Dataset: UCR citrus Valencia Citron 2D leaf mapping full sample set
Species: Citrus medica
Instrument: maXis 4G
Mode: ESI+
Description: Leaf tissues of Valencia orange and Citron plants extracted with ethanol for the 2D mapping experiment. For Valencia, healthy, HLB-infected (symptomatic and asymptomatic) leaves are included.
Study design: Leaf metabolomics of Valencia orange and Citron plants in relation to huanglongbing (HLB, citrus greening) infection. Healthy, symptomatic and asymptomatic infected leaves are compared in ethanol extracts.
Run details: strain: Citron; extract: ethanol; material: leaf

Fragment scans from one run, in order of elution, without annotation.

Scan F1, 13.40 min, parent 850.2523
447.1130 23
446.1268 16
445.1208 41
429.0941 25
373.1022 16
372.0999 25
371.1021 71
360.0275 32
359.0251 90
357.0807 15
356.0605 35
355.0714 78
300.0585 26
299.0624 100
285.0019 27
283.0273 22
269.8353 17
266.9983 35
226.0416 17
225.0414 53
223.0647 63
149.0462 18

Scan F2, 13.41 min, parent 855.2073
855.2080 100
853.5726 5
447.1155 13
446.1198 11
445.1316 5
431.0883 5
430.0945 5
373.1082 13
372.1028 10
371.0991 25
360.0320 7
359.0212 6
356.0710 13
355.0686 23
299.0642 14
285.0094 5
283.0272 4
281.0523 7
267.0007 5
225.0401 9
223.0638 12
167.0535 5

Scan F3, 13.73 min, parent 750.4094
750.4094 4
712.3822 11
711.3778 41
710.3868 32
709.4603 7
709.3785 100
695.3398 4
694.3558 10
693.3451 16
489.1353 3
431.1146 3
331.1476 3
299.0194 3
271.1096 4
147.1099 3

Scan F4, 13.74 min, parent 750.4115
730.0161 3
712.3865 9
711.3819 36
710.8419 4
710.3839 37
709.3839 100
696.3621 9
695.3574 7
694.3618 13
693.3467 18
653.3130 4
489.1802 5
487.1882 6
473.1454 4
471.1577 5
463.2282 4
332.1428 5
331.1387 6
315.0537 11
307.2208 4
299.0252 8
184.9884 3

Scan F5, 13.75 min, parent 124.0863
124.0856 100
83.0616 2

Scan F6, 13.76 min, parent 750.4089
713.3847 3
712.3815 15
711.3840 30
710.3853 35
709.3815 100
695.3568 4
694.3540 7
693.3553 19
521.2308 3
489.1964 4
489.1614 3
488.1973 3
487.1771 6
431.1215 3
387.2059 7
333.0687 4
331.1448 3
319.0299 3
273.0747 3
219.1027 4
175.1136 4

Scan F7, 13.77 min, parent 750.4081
713.3891 4
712.3801 12
711.3859 49
710.3863 38
709.3810 100
695.3578 5
694.3491 7
693.3469 13
677.3042 3
489.1866 4
473.1500 3
471.1540 6
447.1469 3
387.2098 5
219.0872 5

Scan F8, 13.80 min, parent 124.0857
124.0860 100
100.9470 1
80.0484 1

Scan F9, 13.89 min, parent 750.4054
712.3741 14
711.3755 39
710.4592 5
710.3870 25
709.3811 100
695.3577 4
694.3539 7
693.3680 15
655.3243 5
637.2813 4
505.2000 4
489.1854 3
487.1784 6
471.9966 5
471.1445 10
409.2289 5
409.0070 4
337.1602 3
332.1512 6
331.1501 5
319.0432 4
204.0700 5

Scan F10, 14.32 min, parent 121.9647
121.9648 100
92.9312 1

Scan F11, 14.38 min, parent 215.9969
215.9974 14
199.9842 17
195.1403 14
191.9962 9
190.0181 13
174.9850 10
173.9880 100
173.9633 8
161.9663 8
90.9801 9
87.9762 50

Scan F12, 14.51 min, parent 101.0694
101.0696 100
98.0064 11
82.9435 5

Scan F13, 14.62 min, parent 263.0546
263.0565 9
261.1357 11
248.8757 9
224.0242 8
220.1324 9
205.0289 9
204.0185 75
203.9799 9
193.0344 8
190.9930 26
183.0219 8
182.9992 32
182.0089 10
181.0017 100
180.0134 12
179.0283 9
162.9946 6
144.9814 45
144.9580 7
139.9726 20
131.9685 8
121.9637 32

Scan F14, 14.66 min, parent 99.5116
98.0058 31
97.0083 100
88.9973 14
88.0031 27
78.9958 8

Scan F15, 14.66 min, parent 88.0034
83.9960 79
77.4987 100

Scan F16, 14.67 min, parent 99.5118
98.0069 26
97.0090 100
93.0012 5
89.0041 12
88.0033 27
78.9986 5

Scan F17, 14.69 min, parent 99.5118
98.0062 51
97.0082 100
96.0118 6
89.9478 3
89.0023 16
88.0029 47
87.0017 5
78.9973 5
77.9984 4
74.9294 4

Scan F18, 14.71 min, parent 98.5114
97.0086 51
96.0086 100
90.9477 9
88.0042 14
87.0038 93
86.0061 9
78.0001 5
74.9411 5

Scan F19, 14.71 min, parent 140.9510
140.9521 100
135.0002 5
133.9702 5
129.9833 5
126.9689 7
126.0499 8
122.0744 4
119.9517 6
118.9698 4
118.9431 9
118.0373 6
116.9851 13
113.9599 4
112.9657 6
108.9579 4
98.9739 22
98.9436 4
98.8953 5
97.9688 4
90.9451 10
88.9294 5
87.9448 4

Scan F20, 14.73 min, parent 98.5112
97.0086 30
96.0076 100
95.0098 3
92.9481 4
88.0039 17
87.0041 84
86.0044 5
77.9982 18

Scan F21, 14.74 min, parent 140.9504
140.9500 100
137.9738 4
136.9521 6
136.0021 4
135.0014 4
131.9700 10
131.9484 4
128.9507 11
127.9291 4
126.9716 4
124.9547 4
118.9629 5
116.9820 11
115.9191 3
113.9691 3
101.9490 3
98.9740 44
98.8884 2
93.9582 4
88.9298 3

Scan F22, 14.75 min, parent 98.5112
97.0095 16
96.0082 100
95.0111 7
90.9446 6
88.0052 19
87.0033 100
86.0057 8
77.9974 13

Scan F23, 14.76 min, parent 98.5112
97.0097 20
96.0083 100
95.0118 4
88.0251 3
88.0026 8
87.0031 97
78.9980 5

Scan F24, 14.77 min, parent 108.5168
106.0312 9
105.0147 18
99.9453 5
97.0254 9
96.0084 78
95.0115 3
90.9497 6
87.0032 100
86.0060 10
77.9930 3

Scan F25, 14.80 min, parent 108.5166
106.0307 5
105.0158 4
99.9439 3
97.0275 7
97.0141 4
96.0091 65
95.0108 13
88.0234 5
87.0031 100
86.0064 12
77.9983 14

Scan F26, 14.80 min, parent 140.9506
140.9499 100
134.9961 9
131.9588 5
126.0363 5
119.9436 5
118.9419 14
117.9390 4
116.9837 28
115.9928 6
113.9594 11
111.9433 6
98.9755 16
90.9475 9
89.9365 5
88.9493 4
83.9279 5

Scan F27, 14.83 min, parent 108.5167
107.0124 4
106.0328 26
100.9416 4
99.9471 5
99.0115 4
97.0274 30
97.0105 5
96.0084 65
95.0096 15
90.9458 4
88.9973 5
88.9307 3
88.0226 4
87.0036 100
86.0062 21
80.9348 5
77.9982 11
77.9808 3

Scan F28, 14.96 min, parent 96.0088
96.0094 28
90.9463 4
88.0231 3
88.0040 7
87.0034 100
86.0067 6
82.9961 4
77.9983 11

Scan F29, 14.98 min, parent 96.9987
95.0101 11
90.9454 16
88.0044 14
87.0038 100
79.9399 10
77.9964 17

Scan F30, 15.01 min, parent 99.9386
97.0098 26
96.0103 21
92.9445 5
90.9470 19
88.0045 11
87.0040 100
86.0071 6
83.9959 10
79.9335 5

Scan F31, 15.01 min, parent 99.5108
98.0080 9
97.0093 23
96.0086 45
90.9472 20
90.9302 3
88.0025 6
87.0043 100
86.0088 9
83.9954 4
78.9994 6
77.9974 10

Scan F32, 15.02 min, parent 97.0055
90.9470 14
88.9523 6
87.0027 100
77.9999 15
